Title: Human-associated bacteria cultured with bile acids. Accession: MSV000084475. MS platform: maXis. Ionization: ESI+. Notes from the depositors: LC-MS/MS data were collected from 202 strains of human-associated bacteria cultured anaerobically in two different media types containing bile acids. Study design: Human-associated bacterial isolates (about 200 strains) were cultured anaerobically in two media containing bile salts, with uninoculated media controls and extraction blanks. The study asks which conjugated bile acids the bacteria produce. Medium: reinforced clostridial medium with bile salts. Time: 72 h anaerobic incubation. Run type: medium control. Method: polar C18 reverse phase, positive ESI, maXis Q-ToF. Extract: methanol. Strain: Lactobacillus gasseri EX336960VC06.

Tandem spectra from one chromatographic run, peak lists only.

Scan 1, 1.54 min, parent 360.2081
84.0630   41 / 86.0415   54 / 86.0773   100 / 102.0404   12 / 110.0533   18 / 112.0727   15 / 127.0710   11 / 129.0867   39 / 148.0469   32 / 185.0411   10 / 185.1518   32 / 186.1544   16 / 189.0731   35 / 221.0013   11 / 240.0886   19 / 241.1228   10 / 248.1010   11 / 327.1889   11

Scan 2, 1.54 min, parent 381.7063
84.0265   17 / 86.0392   11 / 110.0553   23 / 120.0672   12 / 129.0871   55 / 130.0691   12 / 136.0599   100 / 143.1056   11 / 187.0963   20 / 198.0741   17 / 204.0754   11 / 215.1261   32 / 219.1269   11 / 226.1550   11 / 239.1397   13 / 240.1264   15 / 244.1598   17 / 255.1458   10

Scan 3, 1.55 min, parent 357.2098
84.0235   15 / 84.0620   44 / 86.0400   23 / 86.0778   69 / 110.0519   13 / 112.0711   19 / 129.0867   100 / 130.0389   17 / 130.0867   15 / 147.0621   23 / 148.0469   15 / 187.0991   27 / 189.0757   32 / 209.0823   13 / 227.0935   14 / 240.1253   18 / 244.0509   14 / 244.1198   34

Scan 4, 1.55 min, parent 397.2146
86.0764   12 / 97.0101   22 / 110.0540   100 / 127.0719   14 / 129.0890   29 / 132.0873   17 / 149.0580   15 / 152.0543   12 / 153.0940   14 / 169.1218   15 / 184.0476   27 / 210.0979   11 / 227.1003   27 / 268.0744   10 / 290.1506   14 / 308.1664   14 / 311.1531   33 / 380.1166   12

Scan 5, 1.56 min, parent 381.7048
84.0619   58 / 86.0790   15 / 98.0413   12 / 102.0352   10 / 110.0540   16 / 129.0507   13 / 129.0868   88 / 136.0603   100 / 137.0653   17 / 147.0309   9 / 156.0623   27 / 173.0833   11 / 181.0835   16 / 197.1163   14 / 215.1306   22 / 239.1397   16 / 240.1221   11 / 246.1336   11

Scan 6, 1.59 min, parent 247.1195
84.0262   10 / 84.0608   23 / 86.0773   100 / 87.0357   10 / 87.0805   12 / 88.0204   8 / 116.0521   34 / 129.0860   12 / 132.0860   24 / 138.0521   9 / 138.0738   8 / 140.0902   5 / 142.0161   5 / 142.0727   7 / 155.1063   15 / 175.1047   7 / 199.0951   13 / 201.1140   10

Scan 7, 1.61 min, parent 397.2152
84.0614   19 / 110.0531   100 / 120.0635   31 / 127.0725   22 / 129.0503   15 / 129.0892   21 / 132.0826   19 / 148.0639   17 / 156.0619   28 / 204.0613   14 / 210.1158   15 / 218.1368   14 / 227.1053   30 / 228.1094   21 / 230.1326   15 / 234.1095   15 / 240.1322   15 / 311.1526   43

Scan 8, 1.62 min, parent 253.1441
84.0259   30 / 84.0621   14 / 84.9410   5 / 86.0764   10 / 87.0406   5 / 110.0541   100 / 118.0495   4 / 122.0539   6 / 125.0572   5 / 136.0759   5 / 143.1046   9 / 156.0580   6 / 161.1022   5 / 196.1005   5 / 209.0984   6 / 227.1026   11 / 235.1098   5 / 251.1303   5

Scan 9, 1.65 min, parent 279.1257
84.0621   3 / 91.0358   23 / 92.0397   2 / 109.0467   2 / 112.0062   7 / 114.0391   4 / 116.0542   40 / 117.0410   2 / 117.0561   2 / 119.0323   19 / 120.0345   2 / 120.0664   4 / 121.0501   2 / 129.0857   3 / 130.0174   5 / 136.0609   100 / 137.0643   8 / 158.0141   7

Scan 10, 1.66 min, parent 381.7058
84.0256   6 / 84.0615   10 / 86.0768   6 / 91.0353   12 / 101.0518   7 / 110.0540   6 / 119.0330   13 / 120.0668   9 / 128.0678   5 / 129.0489   5 / 129.0867   44 / 136.0608   100 / 137.0629   12 / 156.0636   7 / 181.0862   11 / 215.1296   23 / 239.1025   6 / 240.1274   16

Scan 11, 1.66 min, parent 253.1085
83.0395   6 / 84.0245   17 / 84.0621   19 / 86.0759   12 / 93.0510   6 / 110.0545   69 / 111.0588   12 / 113.0567   5 / 120.0242   7 / 120.0648   100 / 121.0673   12 / 146.9801   5 / 156.0619   6 / 158.0777   7 / 166.0733   27 / 180.0935   5 / 195.0690   5 / 205.9302   5

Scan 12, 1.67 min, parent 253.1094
84.0253   16 / 84.0605   4 / 86.0769   4 / 91.0358   3 / 103.0356   6 / 107.0338   4 / 110.0546   27 / 112.0731   5 / 120.0642   100 / 121.0689   9 / 127.0670   4 / 129.0860   4 / 131.0329   4 / 157.1230   6 / 166.0738   26 / 167.0714   4 / 176.1131   3 / 178.1189   4

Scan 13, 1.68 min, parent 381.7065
84.0240   6 / 84.0609   6 / 91.0359   7 / 116.0536   4 / 119.0340   9 / 129.0870   39 / 136.0602   100 / 137.0641   8 / 147.0299   10 / 164.0573   4 / 181.0842   11 / 215.1283   19 / 239.1062   6 / 239.1409   8 / 240.1240   17 / 343.2278   5 / 351.1583   5 / 367.2049   10

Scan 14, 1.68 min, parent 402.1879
84.0624   96 / 102.0379   43 / 129.0852   46 / 148.0466   100 / 156.0895   42 / 157.0818   43 / 158.0774   44 / 173.0789   77 / 197.1133   77 / 221.1197   48 / 227.0577   45 / 258.1349   58 / 272.1577   50 / 314.1269   68 / 332.1386   61 / 346.6613   42 / 356.1394   60 / 373.1685   61

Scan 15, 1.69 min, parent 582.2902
155.0678   48 / 187.0981   45 / 188.0983   23 / 244.1212   26 / 245.1042   18 / 305.1121   17 / 323.1212   14 / 354.1633   15 / 357.1745   42 / 391.1743   15 / 442.1598   14 / 454.2268   100 / 455.2265   29 / 459.2493   15 / 469.1588   15 / 512.2515   17 / 554.1837   14 / 582.2934   27

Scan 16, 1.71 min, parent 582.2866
86.0404   21 / 127.0726   18 / 187.0954   33 / 188.0833   15 / 216.1123   14 / 226.1066   16 / 244.1186   19 / 265.1062   17 / 268.1262   33 / 307.0659   14 / 341.1309   14 / 357.1683   41 / 396.1794   19 / 414.2314   17 / 454.2256   100 / 455.2323   39 / 511.2528   18 / 566.8191   16

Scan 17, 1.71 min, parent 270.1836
84.0624   30 / 84.9402   8 / 86.0807   15 / 98.0426   12 / 102.0389   11 / 136.0238   13 / 136.0470   24 / 138.1120   11 / 141.0909   8 / 148.1042   8 / 155.0713   9 / 166.1124   23 / 167.1131   8 / 183.0335   8 / 183.1371   42 / 186.1116   10 / 211.1340   100 / 212.1381   15

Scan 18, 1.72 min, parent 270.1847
84.0268   11 / 84.9430   5 / 86.0767   10 / 98.0421   29 / 110.0541   14 / 120.0638   5 / 129.0854   7 / 136.0601   7 / 138.1115   10 / 139.9899   5 / 141.0875   6 / 166.1076   8 / 179.1087   5 / 183.1358   49 / 184.1402   6 / 211.1324   100 / 212.1350   9 / 270.1841   22

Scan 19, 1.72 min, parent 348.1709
86.0785   47 / 102.0377   37 / 110.0542   100 / 129.0866   23 / 136.0462   26 / 145.0484   17 / 147.0632   19 / 147.0983   19 / 170.0506   18 / 173.1153   19 / 183.0212   15 / 207.0817   19 / 244.1214   24 / 252.1013   73 / 262.1375   15 / 291.1108   37 / 321.1260   43 / 339.1336   18

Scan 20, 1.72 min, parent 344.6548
84.0255   10 / 84.0627   18 / 86.0773   28 / 97.0121   11 / 102.0355   16 / 110.0539   100 / 129.0863   31 / 130.0347   14 / 183.0990   34 / 185.1525   15 / 199.0955   76 / 227.0946   55 / 228.0952   15 / 229.1089   65 / 244.1093   10 / 247.1270   11 / 265.0729   14 / 286.1370   10

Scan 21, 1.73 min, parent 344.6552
84.0249   19 / 84.0617   13 / 86.0780   25 / 97.0122   12 / 102.0355   9 / 110.0541   100 / 129.0863   15 / 183.1027   19 / 192.0504   11 / 196.0473   10 / 199.0966   83 / 200.0992   16 / 227.0977   58 / 229.1106   27 / 244.1072   13 / 245.1062   15 / 258.1093   9 / 265.0715   10

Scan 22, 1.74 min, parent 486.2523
84.0270   24 / 84.0618   10 / 86.0769   24 / 112.0706   17 / 127.0708   14 / 129.0518   12 / 130.0349   12 / 131.1023   20 / 152.0182   10 / 167.0674   11 / 171.0631   10 / 188.0539   9 / 216.0882   10 / 242.1424   11 / 245.1034   100 / 246.1100   16 / 247.1187   11 / 317.1414   10

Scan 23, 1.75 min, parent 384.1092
84.0249   12 / 84.0604   13 / 119.0316   17 / 129.0511   9 / 129.0867   26 / 136.0596   100 / 137.0654   9 / 162.0624   23 / 188.0444   25 / 192.0409   11 / 206.0544   14 / 215.1302   18 / 234.0534   21 / 239.1389   12 / 240.1235   10 / 252.0642   94 / 253.0718   9 / 286.1444   10

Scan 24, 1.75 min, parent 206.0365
84.0613   21 / 85.9869   15 / 96.0281   15 / 98.9934   11 / 100.0041   100 / 105.0511   13 / 109.0500   10 / 114.0197   10 / 124.0045   8 / 124.9845   8 / 129.0885   8 / 131.9942   9 / 132.0681   9 / 142.0170   18 / 146.0106   22 / 147.0137   9 / 190.9754   9 / 201.0696   9

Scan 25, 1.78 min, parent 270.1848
84.0616   6 / 86.0769   7 / 98.0429   18 / 110.0509   3 / 112.0742   3 / 113.0906   3 / 120.0660   3 / 129.0869   6 / 138.1102   5 / 141.0853   6 / 166.1085   14 / 183.1377   47 / 184.1409   6 / 211.1329   100 / 212.1382   11 / 253.1592   4 / 266.8964   3 / 270.1844   22

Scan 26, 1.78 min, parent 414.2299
86.0778   41 / 116.0530   18 / 120.0662   20 / 127.0721   76 / 129.0871   39 / 130.0332   35 / 139.0788   18 / 141.0936   22 / 147.0654   33 / 155.0679   100 / 157.1185   19 / 171.0984   19 / 184.0514   18 / 187.0949   44 / 209.0838   17 / 215.1296   24 / 260.1515   26 / 269.1200   18

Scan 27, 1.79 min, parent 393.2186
86.0774   76 / 164.0949   38 / 168.0892   17 / 171.0631   12 / 180.1006   10 / 194.1032   11 / 196.1216   26 / 212.1161   20 / 214.1372   11 / 225.0746   11 / 230.1280   100 / 231.1358   19 / 309.1736   86 / 310.1816   13 / 311.1881   10 / 339.1970   11 / 357.1950   27 / 358.1974   14

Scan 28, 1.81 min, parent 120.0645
77.0191   30 / 78.9663   24 / 81.9181   7 / 90.8870   9 / 91.0362   45 / 95.0316   14 / 96.0350   6 / 102.9368   9 / 103.0363   100 / 103.1429   6 / 104.0422   5 / 105.0258   9 / 120.0673   14

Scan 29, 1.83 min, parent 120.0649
77.0192   24 / 78.0237   7 / 78.9646   12 / 82.9124   5 / 91.0362   43 / 92.0382   6 / 94.0451   7 / 95.0314   7 / 96.9770   7 / 100.9240   6 / 102.0266   7 / 103.0366   100 / 104.0377   6 / 105.0274   14 / 117.0405   9 / 118.0529   13

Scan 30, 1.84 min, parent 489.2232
84.0261   100 / 84.0621   29 / 86.0782   51 / 101.0532   25 / 140.0551   33 / 147.0649   20 / 147.1008   19 / 148.0463   21 / 168.0502   19 / 203.0883   47 / 225.0412   24 / 227.0542   21 / 242.1406   22 / 245.0672   25 / 245.1025   79 / 246.1113   22 / 262.1316   41 / 373.1676   21

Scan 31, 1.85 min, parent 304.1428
84.0260   45 / 84.0611   53 / 86.0773   100 / 99.0396   12 / 109.0112   12 / 110.0507   13 / 127.0330   22 / 129.0870   58 / 132.0856   40 / 142.0891   12 / 143.1011   24 / 151.0359   14 / 155.0659   12 / 159.0987   37 / 176.0751   12 / 218.1358   16 / 235.1441   12 / 244.1527   13

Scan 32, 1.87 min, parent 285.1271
82.0329   13 / 84.0620   15 / 110.0543   100 / 112.0575   8 / 116.0549   17 / 120.0383   5 / 120.0638   22 / 129.0821   7 / 130.0479   6 / 136.0677   5 / 143.1092   10 / 153.1001   5 / 185.0862   5 / 212.1073   15 / 214.0747   5 / 257.1207   6 / 267.1147   5 / 285.1245   19

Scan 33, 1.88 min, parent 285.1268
82.0331   15 / 83.0424   13 / 84.0261   10 / 84.0597   8 / 98.0414   6 / 110.0540   100 / 115.0341   9 / 116.0543   13 / 120.0656   32 / 129.0865   8 / 155.0695   8 / 158.0795   12 / 166.0453   12 / 166.0755   6 / 212.1084   34 / 240.1032   9 / 257.1277   11 / 285.1254   40

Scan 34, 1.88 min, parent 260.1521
85.0664   11 / 86.0779   100 / 87.0837   11 / 93.0281   9 / 98.0421   10 / 104.0362   9 / 110.0560   25 / 112.0702   10 / 129.0863   17 / 130.0861   13 / 132.0873   70 / 143.1017   43 / 144.0622   13 / 175.1067   12 / 186.0030   10 / 189.1111   11 / 194.1100   9 / 233.1284   10

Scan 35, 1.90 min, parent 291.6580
84.0251   41 / 84.0616   70 / 85.0280   19 / 86.0778   100 / 116.0542   23 / 127.0714   28 / 129.0519   19 / 129.0863   99 / 131.0681   37 / 132.0853   59 / 143.0673   32 / 143.1032   71 / 215.1257   45 / 219.1266   20 / 221.1239   18 / 225.1109   19 / 240.1265   64 / 244.1540   35

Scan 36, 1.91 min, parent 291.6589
84.0249   62 / 84.0636   49 / 86.0397   24 / 86.0764   21 / 102.0391   24 / 110.0518   20 / 128.0933   18 / 129.0863   100 / 130.0900   17 / 136.0593   27 / 143.1017   29 / 169.1169   22 / 210.0759   15 / 215.1319   34 / 216.1404   15 / 226.1445   27 / 240.1230   68 / 248.8944   16

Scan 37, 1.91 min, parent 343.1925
84.0286   16 / 84.0621   11 / 86.0770   12 / 110.0538   75 / 116.0516   12 / 120.0686   12 / 127.0712   100 / 129.0867   38 / 130.0688   11 / 136.0623   13 / 152.0635   11 / 155.0683   74 / 197.0843   14 / 199.0944   15 / 230.1153   15 / 244.1596   34 / 246.0838   12 / 341.2107   12

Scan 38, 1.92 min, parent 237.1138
84.0607   5 / 97.0557   2 / 103.0369   5 / 107.0303   2 / 110.0470   3 / 120.0645   100 / 121.0692   18 / 131.0316   3 / 140.0509   3 / 143.9590   2 / 147.0986   3 / 151.0089   4 / 166.0723   27 / 167.0821   2 / 194.9323   2 / 197.0957   3 / 197.1499   3 / 207.0817   2

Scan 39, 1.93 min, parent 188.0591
84.9388   5 / 91.0377   12 / 102.9522   4 / 113.0534   3 / 115.0375   24 / 117.0480   9 / 118.0482   100 / 118.9276   4 / 119.9293   3 / 125.1006   3 / 131.9520   6 / 134.0875   3 / 140.1289   3 / 142.0536   6 / 143.0587   38 / 144.0652   12 / 146.0444   35 / 155.0451   3

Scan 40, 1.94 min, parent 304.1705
84.0620   5 / 86.0787   11 / 91.0366   5 / 98.0428   19 / 110.0544   5 / 112.0722   4 / 120.0651   12 / 132.0856   6 / 170.0825   4 / 175.0739   8 / 200.0965   10 / 217.1230   44 / 218.1285   5 / 244.1308   6 / 245.1192   100 / 246.1215   11 / 287.1467   4 / 304.1694   13

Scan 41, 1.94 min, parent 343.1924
84.0566   10 / 86.0779   22 / 91.0347   9 / 110.0533   19 / 111.0488   7 / 112.0695   8 / 120.0635   8 / 121.0665   7 / 125.0187   8 / 127.0709   95 / 128.0728   8 / 129.0881   14 / 130.0713   9 / 130.0910   7 / 147.0994   13 / 155.0685   100 / 240.1611   8 / 244.1564   17

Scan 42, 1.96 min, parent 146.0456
80.9760   5 / 84.9173   5 / 90.0294   5 / 91.0359   100 / 92.0411   13 / 100.0018   4 / 102.0171   4 / 115.0378   13 / 116.0468   6 / 116.9550   4 / 117.0423   40 / 118.0473   52 / 119.0561   19 / 128.0321   8 / 129.0376   6 / 142.0518   5 / 143.0561   13 / 144.0637   15

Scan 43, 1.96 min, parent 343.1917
84.0625   15 / 86.0778   20 / 110.0540   16 / 112.0696   14 / 120.0640   8 / 127.0706   100 / 128.0746   13 / 129.0864   32 / 130.0320   8 / 130.0687   10 / 130.0905   9 / 155.0669   78 / 155.1039   8 / 173.0810   20 / 183.1007   13 / 183.1398   21 / 221.1239   8 / 229.1103   9

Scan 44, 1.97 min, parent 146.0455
89.0198   9 / 90.0285   3 / 91.0355   100 / 92.0400   11 / 93.8593   3 / 113.0117   3 / 115.0372   20 / 116.0411   4 / 117.0415   55 / 118.0484   61 / 119.0524   5 / 127.0421   5 / 128.0170   3 / 128.0341   4 / 142.0503   3 / 143.0593   29 / 144.0658   39 / 146.0462   8

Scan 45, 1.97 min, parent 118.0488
88.0010   4 / 89.0190   23 / 90.0264   23 / 91.0360   100 / 92.9316   5 / 103.0372   6 / 103.9793   6 / 116.0398   10 / 118.0488   54

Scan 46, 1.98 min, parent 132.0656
77.0190   8 / 79.0376   4 / 84.9383   7 / 86.0789   4 / 89.0171   11 / 90.0286   10 / 91.0365   3 / 92.0324   4 / 93.0368   13 / 96.0349   4 / 96.9896   4 / 105.0535   16 / 106.0491   7 / 115.0363   14 / 117.0410   100 / 128.0352   4 / 130.0511   44 / 132.0659   20

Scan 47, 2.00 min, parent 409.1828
86.0408   2 / 86.0774   3 / 110.0526   2 / 118.0488   2 / 120.0644   3 / 129.0871   3 / 136.0620   3 / 142.0486   3 / 144.0656   6 / 146.0456   24 / 147.0495   4 / 159.0765   3 / 170.0461   3 / 188.0581   100 / 189.0611   14 / 205.0868   16 / 212.0853   2 / 245.1036   3

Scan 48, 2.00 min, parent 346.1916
84.0256   29 / 84.0602   42 / 102.0381   35 / 110.0540   28 / 118.0695   16 / 129.0853   13 / 132.0869   20 / 138.0752   19 / 156.0893   33 / 157.0826   31 / 171.0636   24 / 173.1158   26 / 183.1005   51 / 187.0943   13 / 188.0629   26 / 189.0740   21 / 201.1122   100 / 202.1147   15

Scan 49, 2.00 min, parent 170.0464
78.9782   7 / 79.0359   3 / 84.9410   7 / 85.0224   4 / 89.0204   4 / 98.0789   8 / 102.9509   3 / 110.9901   3 / 113.0162   5 / 115.0375   100 / 115.1275   4 / 116.0376   8 / 126.0737   3 / 134.0293   3 / 141.0411   7 / 142.0500   23 / 150.0744   3 / 170.0488   20

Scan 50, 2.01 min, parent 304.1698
86.0761   9 / 91.0358   12 / 98.0432   18 / 104.0351   12 / 110.0538   5 / 112.0701   6 / 120.0641   14 / 129.0871   38 / 133.0137   5 / 172.1005   8 / 175.0741   12 / 200.0940   12 / 217.1234   58 / 218.1274   7 / 244.1380   7 / 245.1196   100 / 246.1236   13 / 304.1697   18

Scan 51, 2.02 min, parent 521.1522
84.0270   13 / 86.0770   10 / 129.0853   11 / 130.0358   10 / 146.0136   100 / 146.0482   9 / 147.0153   10 / 155.0688   12 / 173.0786   10 / 188.0582   10 / 197.1192   10 / 215.1244   9 / 217.0524   53 / 231.0829   11 / 241.0704   11 / 245.0482   37 / 259.0812   14 / 396.2117   9

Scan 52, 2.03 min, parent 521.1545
102.0364   9 / 110.0544   14 / 112.0574   8 / 130.0341   16 / 146.0119   100 / 148.0089   7 / 148.0455   11 / 156.0658   7 / 159.0647   9 / 188.0570   15 / 201.0747   15 / 205.0875   7 / 217.0525   44 / 241.0691   40 / 244.1544   9 / 245.0508   28 / 259.0844   20 / 304.1661   8

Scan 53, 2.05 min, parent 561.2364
84.0251   13 / 86.0404   16 / 127.0735   22 / 143.0668   27 / 147.0628   17 / 148.0472   15 / 150.0451   19 / 171.0625   13 / 188.0569   26 / 201.0939   19 / 223.1003   13 / 247.1022   100 / 260.1564   15 / 304.1305   19 / 345.1328   15 / 359.1595   20 / 417.1777   39 / 430.2256   29

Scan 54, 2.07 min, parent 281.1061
87.0368   17 / 88.0195   9 / 92.0390   6 / 102.0370   7 / 103.0367   14 / 110.0534   9 / 120.0645   100 / 121.0668   12 / 131.0334   5 / 158.0145   9 / 158.0769   5 / 166.0736   40 / 175.0733   15 / 189.0888   5 / 197.0447   7 / 200.0588   5 / 221.0790   5 / 223.0967   7

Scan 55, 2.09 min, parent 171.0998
84.0599   6 / 84.9406   15 / 87.9958   9 / 90.9303   5 / 96.9897   9 / 98.0740   6 / 103.0364   8 / 105.0070   9 / 113.0183   7 / 115.0376   100 / 116.0411   16 / 116.9128   6 / 125.9697   5 / 126.0945   9 / 128.0452   6 / 142.0487   29 / 143.0517   9 / 169.0648   8

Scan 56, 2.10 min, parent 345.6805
84.0235   23 / 84.0619   44 / 86.0772   69 / 110.0540   22 / 116.0532   27 / 127.0716   28 / 129.0880   70 / 130.0724   18 / 155.0671   23 / 157.0846   100 / 171.0667   18 / 173.1149   20 / 183.1009   65 / 184.0984   19 / 188.0592   18 / 201.1134   79 / 217.0678   20 / 262.1280   36

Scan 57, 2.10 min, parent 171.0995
78.9778   6 / 79.0346   9 / 84.9424   9 / 86.0809   18 / 94.9921   8 / 98.0791   17 / 107.9332   7 / 110.9933   6 / 115.0379   100 / 116.0412   22 / 124.9699   8 / 131.9880   6 / 142.0542   27 / 143.0636   11 / 148.0053   11 / 164.9929   7 / 169.1188   7 / 171.0983   13

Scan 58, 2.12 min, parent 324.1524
86.0766   15 / 110.0544   47 / 116.0541   18 / 121.0727   15 / 130.0509   24 / 153.0889   14 / 157.0920   13 / 177.0898   13 / 195.0746   52 / 196.0816   18 / 207.0973   14 / 210.0780   17 / 229.1286   15 / 251.1266   13 / 255.1027   13 / 272.1264   100 / 273.1312   16 / 288.1931   15

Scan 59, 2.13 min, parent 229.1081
75.0345   3 / 84.0253   60 / 84.9401   6 / 85.0302   13 / 86.0774   100 / 87.0786   9 / 100.0585   4 / 116.0541   86 / 118.0705   4 / 120.0646   7 / 125.0922   4 / 138.0753   11 / 145.9210   5 / 163.9265   5 / 175.0763   3 / 183.1001   15 / 205.0398   3 / 211.1022   5

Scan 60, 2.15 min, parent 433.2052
84.0683   4 / 86.0421   4 / 110.0520   9 / 115.0701   5 / 118.0490   4 / 129.0858   6 / 139.0720   3 / 146.0452   22 / 147.0562   4 / 157.0869   4 / 159.0614   4 / 159.0776   4 / 170.0443   5 / 187.0951   5 / 188.0585   100 / 189.0614   13 / 205.0876   12 / 227.0890   5
